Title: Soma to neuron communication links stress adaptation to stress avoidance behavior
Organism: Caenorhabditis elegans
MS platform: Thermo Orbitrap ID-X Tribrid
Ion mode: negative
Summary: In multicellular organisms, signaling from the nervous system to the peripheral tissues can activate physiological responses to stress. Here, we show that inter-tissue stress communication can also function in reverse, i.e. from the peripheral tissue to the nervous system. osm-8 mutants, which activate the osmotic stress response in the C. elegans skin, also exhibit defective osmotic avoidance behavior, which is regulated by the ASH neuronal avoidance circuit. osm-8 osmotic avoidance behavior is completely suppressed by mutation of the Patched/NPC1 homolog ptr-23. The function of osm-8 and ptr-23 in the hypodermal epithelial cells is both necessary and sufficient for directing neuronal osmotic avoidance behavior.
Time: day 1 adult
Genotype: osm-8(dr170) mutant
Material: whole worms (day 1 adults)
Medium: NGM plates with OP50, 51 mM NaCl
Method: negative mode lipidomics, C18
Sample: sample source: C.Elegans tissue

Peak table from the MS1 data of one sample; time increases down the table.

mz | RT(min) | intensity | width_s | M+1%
820.6638 | 19.14 | 1.7e5 | 8 | -
1495.9638 | 19.14 | 5.0e4 | 12 | 64
591.3019 | 19.14 | 4.6e4 | 38 | -
838.6219 | 19.16 | 1.5e5 | 17 | -
800.6763 | 19.16 | 1.2e5 | 15 | -
367.2850 | 19.16 | 3.7e4 | 41 | -
545.2599 | 19.16 | 3.2e4 | 123 | -
773.6615 | 19.19 | 1.4e5 | 6 | -
1016.7671 | 19.19 | 1.4e5 | 8 | 75
760.4857 | 19.19 | 1.1e5 | 12 | 105
746.6429 | 19.19 | 8.7e4 | 8 | -
940.7720 | 19.21 | 7.8e4 | 8 | 62
854.6635 | 19.21 | 7.4e4 | 5 | -
421.2439 | 19.21 | 3.4e4 | 84 | -
257.2120 | 19.21 | 3.3e4 | 53 | -
443.1918 | 19.26 | 4.4e4 | 68 | -
1020.7982 | 19.26 | 3.5e4 | 17 | -
313.0783 | 19.29 | 1.9e5 | 8 | -
954.7514 | 19.29 | 6.7e4 | 8 | 52
773.4934 | 19.31 | 1.8e5 | 11 | 108
990.7878 | 19.31 | 9.2e4 | 11 | 54
325.2018 | 19.31 | 4.8e4 | 137 | -
343.2486 | 19.31 | 3.8e4 | 95 | -
389.1448 | 19.31 | 3.6e4 | 21 | -
350.1605 | 19.31 | 3.5e4 | 70 | -
325.2746 | 19.31 | 3.2e4 | 43 | -
261.1706 | 19.34 | 3.5e4 | 50 | -
692.6550 | 19.36 | 2.2e5 | 5 | -
411.3111 | 19.36 | 3.3e4 | 18 | -
1006.7827 | 19.39 | 8.0e4 | 8 | 67
466.1925 | 19.42 | 3.2e4 | 43 | -
545.2963 | 19.44 | 3.7e4 | 59 | -
448.2265 | 19.44 | 3.2e4 | 12 | -
978.7876 | 19.47 | 1.1e5 | 8 | 78
740.6766 | 19.47 | 9.5e4 | 5 | -
1018.7816 | 19.47 | 4.0e4 | 28 | 69
494.5018 | 19.47 | 3.5e4 | 9 | -
295.1185 | 19.47 | 3.5e4 | 99 | -
1497.9793 | 19.47 | 3.4e4 | 11 | -
321.1917 | 19.47 | 3.4e4 | 87 | -
429.2853 | 19.47 | 3.4e4 | 73 | -
952.7720 | 19.49 | 2.0e5 | 8 | 75
397.3319 | 19.49 | 3.6e4 | 84 | -
341.1454 | 19.49 | 3.5e4 | 50 | -
413.2540 | 19.49 | 3.4e4 | 140 | -
1008.7982 | 19.52 | 1.7e5 | 11 | 69
980.7671 | 19.52 | 1.1e5 | 12 | 61
297.0963 | 19.52 | 3.9e4 | 85 | -
353.2693 | 19.52 | 3.5e4 | 62 | -
501.2335 | 19.52 | 3.4e4 | 40 | -
842.6628 | 19.54 | 1.2e5 | 9 | 59
787.6769 | 19.54 | 7.7e4 | 9 | -
376.1689 | 19.54 | 3.6e4 | 52 | -
459.1868 | 19.54 | 3.3e4 | 20 | -
427.2332 | 19.57 | 4.4e4 | 84 | -
487.2908 | 19.57 | 4.2e4 | 140 | -
761.4931 | 19.59 | 6.6e4 | 12 | 115
441.2491 | 19.59 | 4.1e4 | 41 | -
1049.7946 | 19.62 | 6.4e4 | 6 | -
375.2384 | 19.62 | 3.6e4 | 96 | -
462.2423 | 19.62 | 3.6e4 | 79 | -
258.1426 | 19.62 | 3.4e4 | 20 | -
437.2388 | 19.62 | 3.3e4 | 81 | -
774.5011 | 19.64 | 1.2e5 | 15 | 119
473.2003 | 19.64 | 4.3e4 | 140 | -
1022.8135 | 19.67 | 1.9e5 | 8 | 63
856.6786 | 19.70 | 1.6e5 | 8 | 54
968.7671 | 19.70 | 1.4e5 | 8 | 56
583.5123 | 19.70 | 1.3e5 | 8 | -
515.3221 | 19.70 | 3.4e4 | 29 | -
519.2442 | 19.70 | 3.3e4 | 63 | -
311.1684 | 19.70 | 3.3e4 | 23 | -
367.2850 | 19.72 | 5.4e4 | 15 | -
1006.8185 | 19.72 | 4.0e4 | 12 | -
323.1861 | 19.72 | 3.8e4 | 32 | -
325.2746 | 19.72 | 3.7e4 | 69 | -
305.1240 | 19.72 | 3.4e4 | 99 | -
992.8030 | 19.75 | 1.5e5 | 11 | 87
493.4986 | 19.75 | 1.2e5 | 8 | -
1044.7978 | 19.75 | 4.7e4 | 8 | -
285.0355 | 19.75 | 4.4e4 | 141 | -
798.7182 | 19.75 | 4.1e4 | 8 | -
427.3060 | 19.75 | 3.9e4 | 62 | -
313.0782 | 19.77 | 2.1e5 | 6 | -
1014.7877 | 19.77 | 1.7e5 | 6 | 71
1020.7983 | 19.77 | 1.0e5 | 8 | 54
297.0469 | 19.77 | 6.4e4 | 5 | -
441.3216 | 19.77 | 3.6e4 | 45 | -
415.3061 | 19.77 | 3.4e4 | 8 | -
724.6816 | 19.80 | 2.2e5 | 8 | 52
826.4253 | 19.80 | 1.9e5 | 6 | -
754.6921 | 19.80 | 1.1e5 | 8 | -
766.6923 | 19.80 | 6.1e4 | 9 | -
283.2742 | 19.80 | 4.6e4 | 29 | -
501.2339 | 19.80 | 3.7e4 | 12 | -
423.3840 | 19.80 | 3.6e4 | 8 | -
1012.8208 | 19.82 | 6.3e4 | 5 | -
1018.8189 | 19.82 | 6.3e4 | 6 | 56
1032.7984 | 19.82 | 6.2e4 | 12 | -
283.2548 | 19.82 | 5.8e4 | 65 | -
256.1997 | 19.82 | 4.9e4 | 147 | -
436.1819 | 19.82 | 4.4e4 | 197 | -
365.2669 | 19.85 | 1.9e5 | 218 | -
762.5011 | 19.85 | 3.9e4 | 8 | -
870.6942 | 19.87 | 3.9e4 | 15 | -
313.0782 | 19.92 | 1.6e5 | 8 | -
763.0034 | 19.92 | 3.2e4 | 8 | -
387.2747 | 19.92 | 3.2e4 | 72 | -
1036.8290 | 19.95 | 7.2e4 | 6 | -
978.7874 | 19.97 | 7.1e4 | 11 | -
1034.8143 | 20.00 | 7.2e4 | 8 | -
265.1478 | 20.00 | 3.7e4 | 122 | -
471.1985 | 20.00 | 3.3e4 | 33 | -
283.2557 | 20.02 | 4.9e4 | 18 | -
768.7080 | 20.05 | 8.5e4 | 12 | -
792.6894 | 20.05 | 5.8e4 | 12 | -
383.2072 | 20.05 | 4.0e4 | 111 | -
255.2238 | 20.05 | 3.4e4 | 33 | -
321.1917 | 20.05 | 3.2e4 | 15 | -
1016.8037 | 20.08 | 1.1e5 | 6 | 50
413.1813 | 20.08 | 6.7e4 | 42 | -
311.1684 | 20.08 | 3.7e4 | 58 | -
450.1975 | 20.08 | 3.5e4 | 75 | -
357.2642 | 20.08 | 3.4e4 | 41 | -
966.7879 | 20.10 | 6.4e4 | 9 | -
366.2703 | 20.10 | 4.7e4 | 179 | -
658.5343 | 20.10 | 3.9e4 | 6 | -
397.3319 | 20.10 | 3.3e4 | 9 | -
521.5299 | 20.13 | 7.3e4 | 17 | 46
507.5143 | 20.15 | 2.0e5 | 6 | 32
529.4623 | 20.15 | 4.9e4 | 119 | -
392.1558 | 20.15 | 3.8e4 | 52 | -
425.3268 | 20.15 | 3.2e4 | 54 | -
471.2231 | 20.18 | 3.5e4 | 48 | -
270.2153 | 20.18 | 3.4e4 | 39 | -
445.2804 | 20.18 | 3.2e4 | 36 | -
968.8029 | 20.20 | 1.4e5 | 11 | 67
1018.8194 | 20.23 | 1.3e5 | 6 | 66
283.2739 | 20.23 | 4.7e4 | 15 | -
595.5416 | 20.23 | 4.5e4 | 71 | -
777.5909 | 20.23 | 3.9e4 | 50 | 76
413.2903 | 20.23 | 3.6e4 | 44 | -
531.2442 | 20.23 | 3.5e4 | 32 | -
633.6551 | 20.23 | 3.4e4 | 15 | -
981.8068 | 20.25 | 2.0e5 | 13 | -
466.3102 | 20.25 | 1.1e5 | 125 | -
301.2171 | 20.25 | 6.9e4 | 44 | -
752.7126 | 20.25 | 6.6e4 | 7 | -
1038.8422 | 20.25 | 5.2e4 | 11 | 80
1076.8222 | 20.25 | 4.0e4 | 6 | -
405.2855 | 20.25 | 3.2e4 | 47 | -
441.2491 | 20.28 | 3.6e4 | 19 | -
1006.8189 | 20.30 | 1.7e5 | 7 | 68
1036.8295 | 20.33 | 1.4e5 | 9 | 80
537.3464 | 20.33 | 1.0e5 | 147 | -
1020.8340 | 20.33 | 7.0e4 | 20 | 74
309.1703 | 20.33 | 5.4e4 | 215 | -
447.2700 | 20.33 | 4.3e4 | 27 | -
702.5963 | 20.33 | 4.2e4 | 42 | -
369.2826 | 20.37 | 1.3e5 | 75 | -
955.7799 | 20.40 | 8.9e4 | 7 | 86
283.2733 | 20.40 | 5.5e4 | 27 | -
255.2409 | 20.40 | 3.3e4 | 23 | -
1024.8294 | 20.43 | 1.7e5 | 9 | 80
297.2796 | 20.43 | 1.1e5 | 128 | -
701.5934 | 20.43 | 9.2e4 | 38 | -
355.2485 | 20.47 | 3.3e4 | 49 | -
452.1768 | 20.47 | 3.3e4 | 34 | -
385.3139 | 20.50 | 8.6e4 | 98 | -
1078.8367 | 20.50 | 8.2e4 | 8 | -
429.3037 | 20.50 | 5.1e4 | 63 | -
1022.8500 | 20.52 | 1.0e5 | 8 | 64
283.2550 | 20.52 | 6.3e4 | 38 | -
463.3454 | 20.52 | 5.3e4 | 117 | -
389.2911 | 20.54 | 9.5e4 | 177 | -
391.2882 | 20.54 | 8.0e4 | 116 | -
938.7078 | 20.54 | 3.3e4 | 8 | -
1038.8442 | 20.56 | 6.7e4 | 7 | 81
549.5610 | 20.56 | 6.7e4 | 10 | 32
538.3488 | 20.56 | 4.0e4 | 126 | -
1008.8349 | 20.58 | 1.9e5 | 8 | 67
468.2812 | 20.58 | 7.4e4 | 80 | -
399.3295 | 20.58 | 6.8e4 | 65 | -
535.5454 | 20.58 | 6.3e4 | 8 | -
273.1706 | 20.58 | 5.3e4 | 155 | -
675.7017 | 20.58 | 3.9e4 | 15 | -
613.5590 | 20.58 | 3.8e4 | 30 | -
257.2397 | 20.61 | 8.3e4 | 91 | -
270.2517 | 20.61 | 5.2e4 | 128 | -
777.6145 | 20.61 | 5.1e4 | 39 | -
435.3142 | 20.61 | 3.6e4 | 48 | -
288.0035 | 20.61 | 3.4e4 | 15 | -
952.7226 | 20.63 | 7.6e4 | 7 | -
699.6141 | 20.63 | 3.5e4 | 63 | -
418.3251 | 20.66 | 4.3e4 | 71 | -
288.0045 | 20.66 | 3.6e4 | 13 | -
1010.8493 | 20.68 | 1.9e5 | 9 | 71
391.3055 | 20.68 | 8.8e4 | 87 | -
1053.8643 | 20.68 | 3.3e4 | 5 | -
983.8113 | 20.70 | 1.7e5 | 9 | 68
